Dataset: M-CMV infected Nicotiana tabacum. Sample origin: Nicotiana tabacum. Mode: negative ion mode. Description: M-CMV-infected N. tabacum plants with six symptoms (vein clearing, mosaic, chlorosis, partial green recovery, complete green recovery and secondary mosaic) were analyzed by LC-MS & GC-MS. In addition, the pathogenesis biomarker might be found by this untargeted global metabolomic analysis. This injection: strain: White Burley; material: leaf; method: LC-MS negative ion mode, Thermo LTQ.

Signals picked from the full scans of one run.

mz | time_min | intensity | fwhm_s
578.1 | 4.06 | 1.8e3 | 4
623.4 | 4.06 | 9.8e2 | 6
431.5 | 4.06 | 7.2e2 | 5
564.4 | 4.06 | 2.2e3 | 3
457.3 | 4.06 | 1.7e3 | 2
82.3 | 4.06 | 1.2e3 | 7
258.4 | 4.06 | 8.7e2 | 5
641.2 | 4.06 | 7.8e2 | 3
317.5 | 4.06 | 7.3e2 | 5
265.1 | 4.07 | 2.5e3 | 2
399.3 | 4.07 | 9.8e2 | 4
266.2 | 4.07 | 8.9e2 | 3
833.4 | 4.07 | 8.2e2 | 6
306.2 | 4.07 | 7.6e2 | 7
651.5 | 4.08 | 1.1e3 | 4
303.2 | 4.08 | 1.0e3 | 3
323.2 | 4.09 | 1.9e3 | 4
220.1 | 4.09 | 1.2e3 | 7
516.6 | 4.09 | 7.9e2 | 9
715.1 | 4.10 | 3.4e3 | 2
759.5 | 4.10 | 1.3e3 | 2
266.6 | 4.10 | 1.1e3 | 3
435.1 | 4.10 | 9.6e2 | 6
353.0 | 4.10 | 9.1e2 | 5
641.7 | 4.10 | 8.5e2 | 9
421.1 | 4.10 | 7.8e2 | 4
312.3 | 4.11 | 1.0e3 | 7
456.4 | 4.11 | 8.9e2 | 5
359.3 | 4.11 | 8.7e2 | 8
490.4 | 4.11 | 8.6e2 | 5
534.4 | 4.11 | 7.9e2 | 6
382.3 | 4.11 | 7.2e2 | 6
993.5 | 4.11 | 9.1e2 | 6
434.5 | 4.11 | 8.7e2 | 4
720.4 | 4.11 | 7.7e2 | 4
340.5 | 4.11 | 7.2e2 | 4
822.4 | 4.12 | 1.2e3 | 4
655.3 | 4.12 | 1.0e3 | 2
300.6 | 4.12 | 9.8e2 | 3
413.1 | 4.12 | 9.6e2 | 9
